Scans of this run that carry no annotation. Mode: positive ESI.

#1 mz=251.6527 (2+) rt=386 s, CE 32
m/z (Th);rel_int
55.055;778
70.065;1886
72.081;2783
86.096;3769
88.039;3371
112.087;1627
127.087;2561
132.102;1870
142.085;1203
152.070;2058
169.097;728
175.119;1979
185.135;610
187.108;7055
188.970;1249
199.131;1214
206.978;1878
218.979;1111
234.134;2042
236.992;1470
239.151;1170
271.176;1351
274.188;1481
288.203;9999
289.209;1369
311.183;944
336.166;1245
387.270;1882

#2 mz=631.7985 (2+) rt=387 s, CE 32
m/z (Th);rel_int
101.071;433
110.071;6254
129.102;413
136.076;970
164.119;339
209.140;722
213.098;515
237.125;1656
301.128;324
402.182;271
566.278;1747
566.528;994
580.288;324
594.282;382
623.291;1079
623.793;532
627.809;270
628.052;422
631.802;9999
679.872;443
709.014;634
709.342;335
737.384;526
754.698;1289
755.030;1175
805.908;428
806.424;282
1013.493;363

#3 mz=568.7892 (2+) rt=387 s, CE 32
m/z (Th);rel_int
84.044;503
98.096;494
110.071;4553
113.071;2098
114.055;884
141.066;701
152.070;668
156.077;4138
195.114;865
201.123;798
212.139;6474
213.133;555
229.118;776
239.149;548
240.134;4079
241.132;796
251.140;571
532.273;590
538.758;754
547.269;720
560.278;810
568.788;9999
669.334;1104
760.386;856
798.376;2001
897.443;3391
898.449;1247
981.509;534

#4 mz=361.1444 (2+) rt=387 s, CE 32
m/z (Th);rel_int
86.097;2624
110.071;4243
156.075;958
201.123;627
247.090;648
254.573;392
280.631;666
294.624;880
303.632;4116
361.146;9999
493.179;438
584.218;774
646.712;454

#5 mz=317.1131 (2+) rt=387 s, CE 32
m/z (Th);rel_int
52.549;1544
54.622;1703
76.408;1380
84.045;2331
92.567;1637
93.070;1605
105.003;1826
110.071;9999
115.606;1631
136.076;3652
149.088;1445
156.075;4001
159.116;2123
201.125;2496
217.771;1914
221.104;4953
249.098;6786
266.119;2475
267.108;5981
290.659;3645
297.185;4814
299.202;3886
299.671;5688
308.679;4318
315.194;5502
317.113;5444
333.204;2575

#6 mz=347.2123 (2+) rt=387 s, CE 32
m/z (Th);rel_int
55.528;1172
56.419;1241
84.080;9638
105.071;1246
110.071;5810
111.008;1359
114.722;1256
118.258;1451
119.084;1440
121.100;1329
125.632;1194
156.077;9999
182.095;1813
195.089;1787
213.098;5268
275.199;1460
319.098;2690
320.691;5141
321.192;1627
324.167;3332
329.202;9750
329.694;5488
338.208;6059
341.193;3735

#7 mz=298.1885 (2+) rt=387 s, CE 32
m/z (Th);rel_int
57.831;222
63.621;260
73.046;301
79.178;238
81.070;636
87.056;644
99.006;258
212.564;274
218.652;334
226.046;256
227.652;534
236.665;339
240.152;256
266.020;628
267.012;265
280.163;277
281.052;1030
282.053;2245
283.034;723
284.032;1991
285.024;323
300.062;9999
300.122;280
301.059;1332
393.268;238
436.313;289
481.319;659

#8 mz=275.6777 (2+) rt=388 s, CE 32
m/z (Th);rel_int
57.040;3153
70.921;3543
84.081;4942
90.054;4935
101.868;3605
190.897;4236
243.668;4381
260.903;9999
266.152;3758
302.801;3522
415.284;3870

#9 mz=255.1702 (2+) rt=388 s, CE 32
m/z (Th);rel_int
55.055;508
69.070;399
70.065;892
112.087;729
114.103;1137
145.123;905
159.121;974
166.129;735
167.118;627
168.126;2290
174.126;717
180.126;394
181.115;1018
188.122;1159
190.121;453
201.169;479
207.142;368
214.157;482
215.165;4072
215.667;875
223.162;774
224.170;2185
224.671;465
228.155;1146
237.160;9999
237.661;2546
246.165;4482
246.665;1011

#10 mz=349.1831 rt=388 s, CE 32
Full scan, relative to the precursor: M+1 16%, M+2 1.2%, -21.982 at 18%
m/z (Th);rel_int
348.981;66
349.022;52
349.183;9999
349.340;68
349.384;69

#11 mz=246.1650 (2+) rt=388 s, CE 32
m/z (Th);rel_int
55.055;647
69.070;525
70.065;1410
112.087;1003
114.103;1566
145.124;1239
159.121;980
166.129;787
167.117;1329
168.126;1559
174.126;1001
181.114;1108
183.912;1826
188.123;1593
199.944;662
201.167;856
207.143;526
213.960;625
214.158;608
215.165;3867
215.666;903
217.954;880
223.162;1285
224.170;712
228.155;1673
228.656;446
237.160;9999
237.661;2478

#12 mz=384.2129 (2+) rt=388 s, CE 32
m/z (Th);rel_int
69.070;235
70.065;1372
71.049;171
84.044;209
84.081;162
97.997;125
110.072;245
112.087;722
116.070;200
158.095;138
159.119;241
175.120;687
187.110;254
205.122;176
252.075;279
304.161;172
319.164;512
334.239;148
366.201;213
375.207;5580
375.708;1611
384.213;9999
415.194;217
418.258;249
547.300;165
575.287;137
593.297;311
611.318;205

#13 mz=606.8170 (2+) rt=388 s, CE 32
m/z (Th);rel_int
84.044;1826
84.081;2505
86.097;2810
87.055;1276
88.039;1084
101.071;857
110.071;4692
129.103;3091
133.062;1582
136.076;2013
184.108;679
195.086;815
201.124;759
209.093;1293
226.119;623
430.704;695
444.283;1288
529.299;1030
531.787;1187
540.783;629
588.807;698
589.303;3020
589.793;1511
597.812;9999
598.310;6225
606.820;7226
787.863;654
952.490;688

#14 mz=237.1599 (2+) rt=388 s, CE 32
m/z (Th);rel_int
55.055;939
69.070;803
70.065;2094
73.047;1489
91.056;759
107.052;796
112.087;1532
114.103;2409
145.123;1928
159.120;1037
166.130;1370
167.117;1519
174.126;1153
181.114;1080
188.122;1753
192.964;1058
201.167;1132
204.964;1535
206.158;746
206.979;921
207.071;2018
214.158;987
215.165;2538
222.982;1753
223.064;9999
223.164;1558
225.078;868
228.154;2812

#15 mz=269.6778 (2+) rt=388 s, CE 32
m/z (Th);rel_int
66.143;2083
74.220;1603
81.070;2142
84.081;2387
132.959;1747
153.773;1864
156.078;2681
172.604;1791
211.096;2345
230.151;1811
237.670;3077
418.294;2793
445.310;2842
463.315;9999
481.339;1932

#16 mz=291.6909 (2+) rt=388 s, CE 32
m/z (Th);rel_int
56.050;3288
62.229;562
74.060;9999
84.045;2971
109.324;653
161.962;640
166.872;663
178.685;669
202.873;1053
208.881;845
218.868;3315
219.868;1069
220.884;837
228.901;668
250.676;1138
253.556;677
261.891;1802
273.679;1754
274.092;663
277.919;1922
282.686;3047
283.188;1135
418.297;1199
436.306;3044
463.315;4506
464.319;834
481.326;8119
482.334;1517

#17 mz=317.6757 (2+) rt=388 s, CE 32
m/z (Th);rel_int
81.343;3664
110.071;9999
131.087;3700
155.072;3580
156.079;5876
185.099;3817
199.504;3659
221.104;3910
249.099;9737
267.108;9196
297.187;7694
298.449;3847
299.197;5103

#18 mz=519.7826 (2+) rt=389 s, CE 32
m/z (Th);rel_int
72.081;1839
74.060;981
84.045;4499
84.081;7773
86.096;7958
88.039;1754
101.071;2376
102.055;1550
110.072;9999
112.112;1083
129.103;6186
130.087;1251
133.061;1457
136.076;1290
147.114;1139
156.076;1374
157.098;1163
185.164;1341
187.144;8691
201.123;2291
302.797;1078
444.283;1174
461.985;1141
502.259;1516
615.647;2355
615.986;1503
621.651;3618
621.990;1794

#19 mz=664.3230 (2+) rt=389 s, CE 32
m/z (Th);rel_int
110.071;6645
115.050;347
129.102;356
130.065;438
157.061;378
159.092;782
166.062;250
195.088;418
202.082;666
213.098;3559
237.134;271
312.166;406
626.807;782
627.308;427
655.312;327
655.815;365
658.971;248
664.323;9999
717.318;391
775.847;423
830.382;309
988.487;385
1016.484;693
1017.479;302
1087.556;832
1088.548;375
1115.550;1262
1116.530;509

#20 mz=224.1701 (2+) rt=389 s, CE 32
m/z (Th);rel_int
149.963;217
168.126;423
208.033;804
210.014;295
215.164;593
224.170;2027
226.044;9999
227.042;1255
228.023;1006

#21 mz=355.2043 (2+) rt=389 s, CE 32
m/z (Th);rel_int
56.050;3186
74.060;9999
84.035;1064
84.044;5792
84.081;1465
102.055;986
110.071;2289
129.103;871
140.069;1114
175.631;813
185.094;972
203.101;4675
231.096;1552
346.197;1137
426.106;794
434.293;2465
479.312;9402
480.318;1375
513.519;846
515.814;1018
524.546;784
551.405;782
590.331;1467
608.356;6563
609.367;906

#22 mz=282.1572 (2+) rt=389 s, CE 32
m/z (Th);rel_int
61.127;620
110.072;2768
156.077;4362
167.093;1308
178.064;1200
191.975;1511
194.974;2563
195.086;3071
213.097;4079
221.985;2529
223.095;2573
235.872;776
249.979;8466
251.128;662
253.881;2605
253.974;857
264.148;1750
264.649;779
267.990;9999
284.030;980
285.014;835
297.186;2431
300.062;8056
301.062;721
302.813;763
315.194;1778
338.221;732

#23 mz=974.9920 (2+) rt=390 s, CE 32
m/z (Th);rel_int
187.144;356
197.130;303
216.098;215
261.155;292
295.141;220
308.161;227
313.150;191
326.171;798
332.194;291
393.247;189
411.261;205
421.247;154
442.184;214
675.381;213
747.356;181
755.868;1120
756.359;664
756.849;170
812.431;295
836.362;179
965.970;263
966.470;437
966.967;248
974.977;9999
1179.540;153
1493.669;159
1510.685;956
1511.681;526

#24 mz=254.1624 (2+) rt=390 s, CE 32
m/z (Th);rel_int
90.977;1701
93.521;1506
100.075;1516
112.087;1494
151.818;1295
158.112;1869
167.119;2756
168.127;1976
214.160;3259
215.164;2135
223.162;3008
224.171;1749
227.148;1675
236.152;9999
236.656;2320
237.161;6718
240.939;2484
245.158;6742
245.661;2088
246.166;4145
282.874;1444

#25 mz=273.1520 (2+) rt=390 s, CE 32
m/z (Th);rel_int
56.330;575
81.070;1069
110.071;3215
121.029;713
122.071;1022
146.303;656
148.849;684
156.077;4484
164.903;799
167.093;972
178.061;1008
195.088;2438
201.866;867
202.875;1070
202.911;4865
213.097;5122
218.869;2032
220.882;1291
230.906;1994
240.891;1612
248.921;669
258.900;9999
264.149;2303
279.174;895
297.186;2905
302.766;659
315.195;2118
470.266;903

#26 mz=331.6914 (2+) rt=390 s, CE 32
m/z (Th);rel_int
60.633;1636
62.508;1893
69.070;1733
72.081;9999
110.071;8036
213.095;3779
216.115;1771
237.133;3005
260.166;1935
312.171;3855
315.196;2441
437.803;1975
545.284;1727
547.404;1885

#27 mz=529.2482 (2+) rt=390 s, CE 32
m/z (Th);rel_int
83.061;992
84.045;5507
84.081;3921
86.097;5732
101.071;2254
102.055;2066
110.072;9999
120.080;3798
129.102;5844
130.050;1385
136.075;6323
139.086;883
147.076;1864
147.113;1183
185.165;724
206.354;746
222.123;845
231.098;793
235.143;1634
239.145;1066
513.227;862
517.577;939
523.570;2247
523.903;1650
639.639;844
645.288;789
751.352;888

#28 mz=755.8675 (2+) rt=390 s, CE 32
m/z (Th);rel_int
105.066;229
110.072;1365
129.102;1267
147.114;232
157.098;344
185.093;189
216.098;412
225.099;209
226.121;292
240.097;213
241.084;237
258.111;207
261.155;524
295.141;305
313.153;203
332.194;391
442.196;216
460.284;183
675.380;223
682.818;182
683.314;202
691.823;213
746.868;674
747.359;799
747.860;380
751.110;238
755.871;9999
812.436;238

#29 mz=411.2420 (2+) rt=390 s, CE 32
m/z (Th);rel_int
73.769;3393
75.722;3698
84.044;3808
84.081;3991
110.071;9999
216.794;4011
235.127;4812
411.248;7431
452.221;4052

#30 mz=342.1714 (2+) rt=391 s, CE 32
m/z (Th);rel_int
86.096;4421
88.040;737
110.071;3733
138.092;379
141.102;847
156.077;8554
156.102;772
157.080;465
159.077;520
183.112;831
184.098;347
187.070;385
201.123;9999
202.128;644
229.119;915
251.148;265
269.159;766
289.651;330
324.653;337
340.197;640
437.215;207
455.226;2632
456.229;476

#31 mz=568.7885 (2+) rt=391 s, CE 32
m/z (Th);rel_int
84.045;4901
84.081;4427
86.096;3468
88.039;963
101.071;1950
110.071;9999
120.081;4984
129.102;6450
129.164;850
136.076;2855
156.077;1760
183.117;780
185.094;913
201.124;1229
240.134;873
393.209;2721
452.218;899
462.314;1202
465.331;3131
507.338;3206
532.221;2329
533.243;1127
546.770;1073
565.291;1072
565.674;1099

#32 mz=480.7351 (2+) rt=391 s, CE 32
m/z (Th);rel_int
72.081;685
84.081;574
86.097;277
120.067;326
120.089;291
187.108;1359
192.138;414
193.137;292
215.103;497
223.145;411
224.149;341
237.160;1106
238.163;1196
305.192;215
333.227;410
350.226;513
351.236;1155
417.284;635
434.294;669
435.294;9999
436.301;1040
462.303;463
532.274;480
647.301;279
746.370;380

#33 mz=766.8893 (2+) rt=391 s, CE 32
m/z (Th);rel_int
110.071;613
120.081;1100
129.102;1504
139.087;141
167.082;155
185.094;178
222.126;247
240.134;280
253.120;217
296.124;179
314.137;213
354.174;146
566.245;259
569.305;152
626.832;225
631.824;199
640.839;396
641.331;200
700.365;282
714.360;532
714.864;195
757.886;961
758.382;577
760.059;140
760.365;204
766.885;9999
964.474;289
967.504;231

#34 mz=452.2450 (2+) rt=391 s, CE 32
m/z (Th);rel_int
70.065;1938
72.081;1443
74.060;2018
84.044;1760
84.081;3371
86.097;3764
88.039;918
103.089;709
110.071;9999
111.076;760
129.103;3947
134.045;815
136.076;1854
301.121;1017
434.219;814
440.226;778
442.274;1733
442.709;1036
443.239;2489
443.742;1423
452.249;5800
486.091;724
493.741;1677
494.240;1385

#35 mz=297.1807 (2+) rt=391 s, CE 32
m/z (Th);rel_int
73.047;277
81.069;244
87.055;303
88.039;228
225.043;226
226.648;616
235.654;249
258.657;229
265.020;737
266.991;437
281.051;2203
283.031;1952
299.062;9999
300.062;945
415.294;213
479.313;248

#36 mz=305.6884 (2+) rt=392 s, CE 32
m/z (Th);rel_int
75.878;2232
81.070;5236
84.044;7233
94.999;2351
130.050;3043
162.090;3237
202.874;3807
216.131;3000
218.869;9999
220.885;6840
221.885;3073
273.100;3088
416.305;2744
493.268;3133

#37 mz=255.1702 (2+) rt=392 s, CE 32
m/z (Th);rel_int
69.070;3512
79.486;3236
81.071;3224
84.960;4315
105.723;3370
143.456;2958
188.283;3137
197.609;2951
215.165;5895
223.062;9356
224.168;3634
225.043;7264
237.157;9999
240.939;7293
241.038;5878
246.165;4876

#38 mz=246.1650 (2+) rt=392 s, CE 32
m/z (Th);rel_int
63.146;293
70.065;715
85.028;1637
100.111;321
120.082;502
121.084;334
165.902;793
167.918;688
168.925;1033
174.900;310
183.913;9999
184.915;434
185.928;1385
187.094;690
197.925;318
199.943;3423
200.107;391
201.923;2248
203.938;1743
211.122;314
213.960;3691
217.954;5517
219.933;347
231.968;2286
237.157;387

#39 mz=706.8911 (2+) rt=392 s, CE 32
m/z (Th);rel_int
102.055;345
129.102;4729
130.050;657
147.077;1191
186.124;575
195.114;199
197.166;200
216.098;544
240.135;906
260.160;527
329.181;203
470.216;251
555.313;238
565.298;692
583.309;1041
585.334;366
619.862;212
633.850;213
654.365;282
660.366;467
682.379;704
684.397;218
698.378;257
706.893;9999
731.406;797
753.413;307
830.474;489
943.566;220

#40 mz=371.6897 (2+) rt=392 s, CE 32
m/z (Th);rel_int
70.029;585
72.081;9999
84.044;4697
84.082;979
86.097;928
88.039;2480
89.060;621
101.072;1330
110.072;540
118.086;3667
129.067;3164
129.102;1227
132.102;1327
139.087;523
152.071;519
187.109;473
195.081;509
212.104;978
228.139;854
233.118;813
238.117;2534
240.098;2246
243.135;671
244.131;467
337.183;815
398.172;448
524.210;496
625.292;1058

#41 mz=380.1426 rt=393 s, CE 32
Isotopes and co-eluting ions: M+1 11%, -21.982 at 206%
m/z (Th);rel_int
85.933;300
110.072;579
154.084;450
249.047;817
267.058;6923
321.724;363
380.140;9999

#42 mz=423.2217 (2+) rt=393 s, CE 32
m/z (Th);rel_int
70.065;512
72.081;5940
81.070;2212
99.080;1287
105.823;507
105.836;392
110.071;442
161.119;612
186.124;397
187.108;4645
201.124;702
215.103;1267
218.153;1309
222.146;346
229.117;410
236.164;9999
290.211;6727
307.235;1623
334.236;1538
352.248;4870
388.287;464
403.233;1050
406.294;9079
406.415;501
532.273;1328
533.281;367
631.342;1578
632.347;520

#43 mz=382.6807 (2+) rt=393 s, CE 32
m/z (Th);rel_int
56.411;1360
70.029;4882
72.081;9999
81.333;1535
88.040;7763
110.071;1938
118.086;3393
129.102;1629
231.143;1623
255.095;2007
281.246;1365
324.145;2348
382.685;3496
677.319;1776

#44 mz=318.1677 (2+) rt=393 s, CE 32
m/z (Th);rel_int
53.159;3352
62.847;4729
105.806;4719
110.071;9999
156.078;8339
202.877;5522
218.866;7675
221.106;5966
230.418;4277
238.082;4482
249.098;7612
267.108;5263
297.185;5707
332.214;4917
613.544;3991

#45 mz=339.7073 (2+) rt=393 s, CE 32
m/z (Th);rel_int
63.809;1412
110.071;2278
120.081;2035
188.356;1409
256.187;2491
265.191;2447
286.340;1671
288.194;9999
288.697;3073
310.697;2162
339.709;9638

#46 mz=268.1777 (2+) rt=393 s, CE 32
m/z (Th);rel_int
110.072;951
136.062;339
227.165;504
236.170;2654
236.671;767
245.175;9999
245.232;659
245.677;3086
259.174;444
268.178;3520

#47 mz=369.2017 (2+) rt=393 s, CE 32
m/z (Th);rel_int
81.070;362
84.044;1835
84.081;524
86.097;1839
102.055;488
106.311;482
109.100;543
110.071;544
112.112;2519
114.055;735
147.117;674
161.133;784
167.084;359
167.118;525
177.057;518
209.128;1545
213.090;457
227.139;9999
248.620;520
255.134;3112
338.111;362
342.180;372
351.177;327
461.292;536

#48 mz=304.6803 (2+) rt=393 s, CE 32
m/z (Th);rel_int
56.052;1580
72.082;1739
74.103;2330
81.070;7405
84.045;5142
84.081;2623
85.029;5096
99.081;5782
123.606;1693
130.050;5619
140.886;2646
202.876;3385
218.871;9999
220.885;6062
286.671;3025
352.554;1997
492.274;2935

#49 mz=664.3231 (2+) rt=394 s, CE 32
m/z (Th);rel_int
96.045;875
101.070;3518
110.072;9999
126.055;4443
129.102;2724
130.049;848
132.102;2420
138.054;3610
144.066;2348
168.066;815
186.078;2846
201.123;5361
204.087;1797
229.117;1290
343.158;1195
414.190;1462
636.347;828
692.398;1234
735.054;1904
735.367;1263
760.073;1470
760.388;1993
802.740;1866
803.080;2467
803.408;1616
804.396;1048
1102.067;920
1102.574;1327

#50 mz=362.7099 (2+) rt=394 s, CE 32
m/z (Th);rel_int
80.805;4492
84.045;9999
86.096;6962
112.833;3968
122.828;4747
122.851;4372
142.329;4185

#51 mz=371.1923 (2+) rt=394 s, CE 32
m/z (Th);rel_int
72.081;251
84.044;6869
86.096;3510
101.071;219
129.066;8144
132.102;4228
167.082;640
195.076;1997
197.128;1549
212.103;3874
223.072;1074
240.098;9999
242.151;246
243.134;2298
308.159;713
354.164;1156

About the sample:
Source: Homo sapiens
MS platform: Thermo Q Exactive HF-X Orbitrap
Material: seminal plasma
Clinical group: normal semen quality
Birth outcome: Not-live birth
This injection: chromatography: Reversed phase; Acquity UPLC HSS T3 C18 (100 x 2.1mm, 1.8um); seminal quality: NSQ
Dataset: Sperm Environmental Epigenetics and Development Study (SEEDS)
